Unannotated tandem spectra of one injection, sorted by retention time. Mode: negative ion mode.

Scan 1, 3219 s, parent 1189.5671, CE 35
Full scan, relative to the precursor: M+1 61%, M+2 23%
1148.5820 : 100
1130.4436 : 71
1149.5483 : 43
1131.5247 : 23
968.4730 : 19
1147.7874 : 19
1044.6531 : 17
1010.4785 : 15
1026.4738 : 13
925.9780 : 12
1045.6470 : 11
926.6927 : 10
882.5015 : 10
969.4067 : 10
1044.0292 : 9
950.4521 : 7
1062.6052 : 6
967.7875 : 6
1009.6868 : 5
927.6326 : 5
1011.5269 : 4
750.4065 : 4
864.4705 : 4
1027.5742 : 4
883.5476 : 4
907.8597 : 4
606.1165 : 4
720.3540 : 4
764.4607 : 3
900.5107 : 3
881.5480 : 3
768.5500 : 3
606.9384 : 3
1089.5446 : 2
588.5007 : 2
1008.3987 : 2

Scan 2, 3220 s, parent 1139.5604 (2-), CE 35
1189.5420 : 100
1089.4919 : 96
1983.4734 : 52
1972.0219 : 9
1095.4133 : 4
915.5981 : 4
1090.2380 : 3
958.1412 : 2

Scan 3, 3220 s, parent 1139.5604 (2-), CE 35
1095.5574 : 100
1094.2507 : 64
1089.3917 : 61
387.4976 : 37
915.5660 : 37
1121.4950 : 34
1189.7736 : 25
1986.9869 : 21
1188.3036 : 18
914.6786 : 18
651.3215 : 15
913.4777 : 15
1187.5900 : 14
879.9946 : 14
1087.9044 : 12
751.1055 : 12
1011.5955 : 12
829.8973 : 12
1076.7938 : 11
1103.8325 : 10
605.3405 : 8
885.4625 : 8
1985.8899 : 7
1984.4901 : 7
473.2898 : 7
739.4307 : 6
549.1934 : 6
764.5507 : 5
990.6456 : 4
1303.4607 : 4
871.4681 : 4
324.6956 : 4
707.3323 : 3
639.8845 : 3
752.3658 : 3
975.8353 : 3

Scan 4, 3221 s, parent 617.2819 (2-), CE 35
594.3830 : 100
1189.5497 : 91
573.4630 : 57
1190.5626 : 42
564.1821 : 9
1129.5901 : 8
564.8199 : 5
1130.6501 : 3
534.4454 : 2
543.4017 : 2

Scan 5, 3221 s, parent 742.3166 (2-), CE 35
680.4621 : 100
681.6256 : 80
418.5869 : 67
712.2914 : 61
597.7159 : 58
566.3043 : 55
479.4837 : 45
733.0500 : 37
447.5524 : 30
583.8547 : 26
598.3271 : 25
342.3258 : 21
517.5709 : 21
518.6455 : 21
724.3021 : 20
661.4755 : 20
713.8349 : 19
1334.5673 : 18
371.0959 : 18
270.1266 : 18
622.3893 : 17
911.9788 : 16
224.8442 : 13
411.4726 : 13
253.2107 : 11
721.7818 : 11
362.2798 : 8

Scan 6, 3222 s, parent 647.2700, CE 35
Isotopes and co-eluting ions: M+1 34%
615.2479 : 100
571.2978 : 41
542.6319 : 23
508.2872 : 18
623.4276 : 8
603.2729 : 8
476.2832 : 7
629.2986 : 7
432.2715 : 5
597.3327 : 4
553.3802 : 3

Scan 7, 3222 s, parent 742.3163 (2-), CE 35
658.9910 : 100
999.6544 : 78
543.5081 : 56
1115.2979 : 54
722.5112 : 51
546.9265 : 51
492.0777 : 47
720.8309 : 35
724.0406 : 33
241.2348 : 32
329.3146 : 32
499.4813 : 31
696.2595 : 26
706.1237 : 22
724.6682 : 19
341.3854 : 13

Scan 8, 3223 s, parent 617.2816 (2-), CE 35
594.3785 : 100
1189.5653 : 95
573.5295 : 58
1190.6437 : 50
564.4415 : 12
1129.5507 : 7
1130.5729 : 5
534.3171 : 3

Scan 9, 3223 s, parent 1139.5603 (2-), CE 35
1089.6392 : 100
1094.9572 : 86
1974.6656 : 46
1108.5365 : 34
1090.7892 : 32
977.9442 : 28
1190.7124 : 26
1188.8114 : 25
1445.9015 : 22
1021.9354 : 20
1121.7386 : 17
1095.8187 : 17
815.7516 : 15
1187.5869 : 14
677.4512 : 14
1189.7383 : 12
914.6104 : 11
978.8898 : 11
1930.2362 : 10
961.4374 : 9
873.2971 : 9
1869.0217 : 9
708.5616 : 9
1371.2545 : 9
615.4233 : 9
886.4885 : 8
877.4060 : 8
1959.4080 : 7
736.2780 : 7
697.3760 : 7
651.2383 : 6
891.1603 : 5
871.4797 : 5
1924.1630 : 5
1027.4832 : 4
973.4447 : 4

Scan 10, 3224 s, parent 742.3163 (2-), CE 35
725.4243 : 100
698.1303 : 87
512.2767 : 64
354.9974 : 50
550.1223 : 50
324.3915 : 49
722.3985 : 45
690.2639 : 45
712.3068 : 40
704.2945 : 40
668.5839 : 38
655.4073 : 37
604.0737 : 36
432.3586 : 35
500.3995 : 31
656.3268 : 29
517.8213 : 27
333.2040 : 26
1159.3743 : 22
241.1967 : 17
580.3934 : 17
281.5441 : 15
724.4543 : 14
413.2115 : 14
421.0393 : 11

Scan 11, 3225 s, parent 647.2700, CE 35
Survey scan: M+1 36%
615.2684 : 100
571.3543 : 47
542.5628 : 17
508.3005 : 15
629.2587 : 7
476.3535 : 6
623.2532 : 5
432.3596 : 4
623.9322 : 4
603.4178 : 3
553.2667 : 3
597.2986 : 3
529.2958 : 2

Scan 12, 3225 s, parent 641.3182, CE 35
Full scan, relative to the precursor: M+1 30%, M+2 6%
335.2580 : 100
597.2458 : 4
497.1230 : 4
253.0905 : 3

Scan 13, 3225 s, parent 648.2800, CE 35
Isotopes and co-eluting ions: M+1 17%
615.2756 : 100
571.3744 : 53
616.2606 : 52
572.3315 : 29
508.2885 : 15
629.3134 : 6
509.3537 : 5
476.2761 : 5
529.3318 : 4
432.2806 : 4
603.3840 : 3
543.6155 : 3
630.2960 : 3
477.2655 : 2
597.3034 : 2
553.3195 : 2
554.4462 : 2

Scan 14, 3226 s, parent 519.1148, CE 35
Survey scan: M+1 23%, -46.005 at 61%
473.1583 : 100
269.0176 : 8

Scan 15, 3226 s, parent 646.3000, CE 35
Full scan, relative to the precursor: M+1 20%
542.3444 : 100
623.2709 : 63
301.0992 : 25
613.2879 : 11
602.3816 : 8
257.2134 : 8
569.3171 : 7
625.5134 : 6
624.5974 : 6
302.0920 : 5
343.1813 : 5
593.4238 : 4
627.3117 : 4
614.2416 : 4
601.3712 : 3
570.2835 : 3
616.0660 : 3

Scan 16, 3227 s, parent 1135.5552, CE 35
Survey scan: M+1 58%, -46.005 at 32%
1117.6875 : 100
1075.5276 : 60
1014.7339 : 47
1085.4038 : 41
1005.2885 : 37
1074.6067 : 35
1115.6526 : 23
484.0685 : 22
607.5430 : 20
571.5071 : 18
515.1924 : 15
829.4738 : 14
1103.1436 : 11
845.2354 : 7
660.5179 : 7

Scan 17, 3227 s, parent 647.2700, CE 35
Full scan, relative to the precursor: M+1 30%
615.2599 : 100
571.3315 : 70
542.6045 : 13
508.2552 : 10
629.2891 : 5
623.5313 : 4
476.2925 : 4
553.3065 : 4
597.2100 : 4
529.2604 : 4
603.4702 : 4
432.3115 : 3

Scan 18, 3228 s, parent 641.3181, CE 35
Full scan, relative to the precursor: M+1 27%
335.2708 : 100
597.2918 : 6
497.1816 : 4
377.2883 : 2

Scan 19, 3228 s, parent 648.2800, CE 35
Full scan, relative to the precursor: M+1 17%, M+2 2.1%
615.2977 : 100
616.2463 : 80
571.3714 : 62
572.3696 : 57
508.2834 : 10
509.3142 : 6
529.3033 : 4
476.2321 : 4
629.2678 : 3
630.3782 : 3
530.4368 : 3
553.2943 : 3
432.3759 : 3
319.2617 : 3
543.6317 : 2
597.2579 : 2
603.2516 : 2
554.3726 : 2
477.3682 : 2
604.2996 : 2

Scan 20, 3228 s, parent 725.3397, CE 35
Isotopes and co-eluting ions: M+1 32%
415.2953 : 100
241.1352 : 97
373.1625 : 92
517.3150 : 79
535.2994 : 69
707.3655 : 53
312.9789 : 19
355.1174 : 14
704.2847 : 12
681.0515 : 11
701.6019 : 10
641.3334 : 7
223.0728 : 6
662.4062 : 6
293.0016 : 5
703.2264 : 5
295.0926 : 4
251.1839 : 4
679.6460 : 4
627.2180 : 4
342.7773 : 4
590.7050 : 3
689.2201 : 3
397.0911 : 3
581.2165 : 3
499.3813 : 3
233.0008 : 3
536.7281 : 2
559.5084 : 2
423.1267 : 2
488.2749 : 2
702.4875 : 2

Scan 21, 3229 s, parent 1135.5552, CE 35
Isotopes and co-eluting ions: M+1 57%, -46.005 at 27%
1115.8934 : 100
1073.8936 : 78
1113.7764 : 37
899.2527 : 36
973.5139 : 25
1086.7329 : 25
939.5549 : 24
717.3091 : 21
1008.5414 : 17
958.6237 : 16
774.3149 : 15
1087.6356 : 15
541.6669 : 14
451.9541 : 14
732.3787 : 14
891.3273 : 10
1080.0524 : 10
1091.4771 : 9

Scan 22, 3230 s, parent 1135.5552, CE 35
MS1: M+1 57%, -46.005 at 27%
1063.6599 : 100
1118.6565 : 48
1046.2959 : 34
1119.9164 : 28
974.2703 : 20
912.5197 : 20
971.6075 : 16
872.3755 : 15
986.6624 : 15
1074.6636 : 15
761.1840 : 11
956.6633 : 11
1012.0499 : 10
920.4521 : 9
1054.9080 : 9
1005.3792 : 8
902.2787 : 8
1006.8225 : 7
809.5267 : 6
662.7338 : 5
793.7838 : 4
960.4979 : 4
509.4178 : 3
1116.1462 : 3
822.7792 : 2

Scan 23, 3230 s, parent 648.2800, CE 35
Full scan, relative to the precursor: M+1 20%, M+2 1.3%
615.3113 : 100
571.3944 : 71
616.2516 : 44
572.3700 : 33
508.2697 : 5
529.3454 : 5
319.2169 : 3
553.3668 : 3
603.3557 : 3
530.4579 : 3
629.2307 : 2

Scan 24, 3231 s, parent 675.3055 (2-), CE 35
652.2193 : 100
654.2928 : 36
631.3648 : 15
645.0561 : 9
1245.4897 : 8
657.3806 : 7
624.2885 : 7
654.9927 : 4
653.3986 : 3
639.3249 : 3
1227.8252 : 2
435.2114 : 2
628.7847 : 2

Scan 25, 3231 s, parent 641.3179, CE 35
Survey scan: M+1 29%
335.2766 : 100
497.1511 : 6
252.9978 : 5
597.2093 : 4
377.2857 : 2

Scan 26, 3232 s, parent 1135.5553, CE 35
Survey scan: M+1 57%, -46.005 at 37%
929.4003 : 100
1114.6152 : 93
1117.6748 : 49
1015.6787 : 30
778.8824 : 13

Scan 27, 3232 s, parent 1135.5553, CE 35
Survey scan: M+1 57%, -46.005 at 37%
1118.6421 : 100
1113.1587 : 14
1115.6416 : 13
1063.3337 : 12
1106.3892 : 11
1119.5693 : 10
1054.5635 : 8
542.6840 : 7
956.8380 : 7
584.3868 : 4
777.1115 : 4
1110.1631 : 4
902.4252 : 4
1064.2217 : 4
959.7842 : 3
1073.6201 : 3
907.6821 : 3
1116.5610 : 2

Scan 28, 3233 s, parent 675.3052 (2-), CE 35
652.1994 : 100
654.4284 : 24
631.3887 : 16
624.0198 : 13
653.8122 : 9
615.0967 : 6
606.3419 : 6
644.4118 : 5
1305.5629 : 5
601.4160 : 5
1245.5875 : 4
645.4426 : 4
622.4259 : 4
548.3724 : 4
661.2681 : 4
629.5801 : 4
657.5338 : 3
613.0304 : 3
639.3092 : 3
1231.5605 : 3
613.7383 : 3
656.6656 : 2
551.3293 : 2

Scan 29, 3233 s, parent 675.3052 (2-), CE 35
652.2033 : 100
631.4881 : 8
654.4787 : 5
1245.6821 : 5
622.2916 : 2

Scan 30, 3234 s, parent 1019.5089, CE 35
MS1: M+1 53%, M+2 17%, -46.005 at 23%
957.3335 : 100
975.4663 : 95
999.6541 : 74
943.5496 : 72
585.3179 : 65
645.6700 : 56
695.7090 : 48
987.4445 : 46
749.1298 : 41
952.9003 : 40
977.6580 : 27

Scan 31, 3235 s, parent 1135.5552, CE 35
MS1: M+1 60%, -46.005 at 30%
1118.5558 : 100
1063.8586 : 86
1054.5780 : 66
873.3344 : 40
1104.2815 : 38
1087.8871 : 32
900.3501 : 29
1073.2996 : 26
1105.6415 : 24
935.2620 : 17
811.8728 : 16
782.5946 : 16
588.9519 : 15
643.5629 : 15
891.4083 : 15
1117.7539 : 13
1102.3210 : 13
701.6332 : 13
1005.7047 : 9
751.4590 : 9
809.8241 : 9
1119.5967 : 8
922.7114 : 8
668.5686 : 8
1092.5221 : 7
928.5149 : 7
542.4084 : 7
971.7557 : 7
711.1970 : 6
765.5273 : 6

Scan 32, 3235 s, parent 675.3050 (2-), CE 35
652.2246 : 100
631.3259 : 20
654.4525 : 17
1245.7152 : 13
645.1902 : 7
599.2064 : 6
615.5490 : 6
1291.6343 : 4
629.9473 : 4
629.1205 : 4
579.3776 : 3
1305.3260 : 3
643.3870 : 3
656.2893 : 3
657.4636 : 3
1231.5490 : 2
623.3203 : 2
613.3115 : 2
498.2494 : 2
612.4797 : 2

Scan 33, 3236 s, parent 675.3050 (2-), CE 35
652.2369 : 100
631.3417 : 11
654.2723 : 5
1245.5590 : 4
622.3112 : 2
654.9435 : 2

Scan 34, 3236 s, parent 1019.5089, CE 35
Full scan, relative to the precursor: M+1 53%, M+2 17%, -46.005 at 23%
696.5078 : 100
535.5422 : 86
890.5748 : 72
901.5286 : 70
522.1049 : 69
656.4814 : 63
693.3989 : 47
957.4016 : 47
891.6426 : 40
958.6910 : 35
898.1317 : 32
705.0649 : 24
858.4055 : 24

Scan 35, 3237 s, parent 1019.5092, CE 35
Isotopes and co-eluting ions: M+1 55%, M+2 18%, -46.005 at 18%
808.3092 : 100
735.5972 : 82
1001.5747 : 70
957.2471 : 55
695.3697 : 52
974.7156 : 52
999.5815 : 50
773.4752 : 41

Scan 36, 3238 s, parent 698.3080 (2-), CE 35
676.3651 : 100
674.5554 : 47
680.3975 : 41
677.1662 : 24
566.3010 : 20
662.4416 : 18
675.3091 : 15
1335.8207 : 14
679.3808 : 14
469.4020 : 13
658.9896 : 12
645.0561 : 11
1351.6606 : 11
667.3322 : 11
837.4514 : 8
1256.8083 : 7
609.2896 : 7
233.1151 : 7
646.6282 : 7
1017.7673 : 7
654.2593 : 7
581.6505 : 7
575.9655 : 6
518.6202 : 6
341.1991 : 6
683.0355 : 6
1074.7592 : 6
666.3911 : 6
650.0037 : 5
494.4468 : 5
473.7205 : 5
652.1989 : 5
640.1842 : 4
928.7986 : 4
262.2606 : 4
269.1830 : 4

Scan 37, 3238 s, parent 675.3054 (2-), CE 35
652.2411 : 100
631.3713 : 10
1245.5480 : 5
629.4319 : 4
654.3690 : 3

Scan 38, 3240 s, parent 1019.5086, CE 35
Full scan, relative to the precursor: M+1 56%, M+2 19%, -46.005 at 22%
695.5549 : 100
678.6700 : 39
988.3320 : 39
1000.7513 : 32
422.5010 : 31
862.1064 : 16
924.2738 : 15
778.4127 : 13

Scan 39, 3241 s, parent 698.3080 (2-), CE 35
676.5496 : 100
675.1281 : 58
679.5325 : 51
654.3389 : 45
662.4233 : 31
1306.6245 : 26
653.4644 : 20
564.1707 : 16
553.1869 : 13
668.3802 : 13
271.1754 : 11
660.1470 : 10
268.3256 : 10
566.4013 : 10
536.1376 : 9
680.4338 : 9
1275.5337 : 9
1349.6196 : 9
567.4626 : 9
560.1613 : 8
1351.7136 : 8
1172.6227 : 8
535.2217 : 8
518.3142 : 7
945.7370 : 6
637.8565 : 6
652.0825 : 5
655.6586 : 5
417.5503 : 5
401.9775 : 5
556.0466 : 5
569.6356 : 5
577.6404 : 5
503.9355 : 4
613.3740 : 4
677.2661 : 4

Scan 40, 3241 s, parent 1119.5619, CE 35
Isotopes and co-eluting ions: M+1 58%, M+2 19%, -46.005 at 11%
1058.4011 : 100
1101.5812 : 69
759.6077 : 44
957.5453 : 44
896.8059 : 27
958.5385 : 23
895.6124 : 23
1102.4833 : 20
796.5105 : 19
1015.6938 : 19
760.6062 : 15
1066.4800 : 14
1057.5151 : 12
777.6567 : 11
1072.8447 : 10
733.3829 : 10
1076.4458 : 9
688.1608 : 9
1027.4041 : 8
811.5553 : 6
800.7964 : 6
962.4983 : 6
990.5154 : 6
1083.6475 : 6
778.9537 : 6
975.0402 : 5
956.5958 : 4

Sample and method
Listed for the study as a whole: food metagenome, blank sample
Instrument: LTQ-FT (Thermo Fisher Scientific)
Sample: organism: food metagenome; food: Tofu
Title: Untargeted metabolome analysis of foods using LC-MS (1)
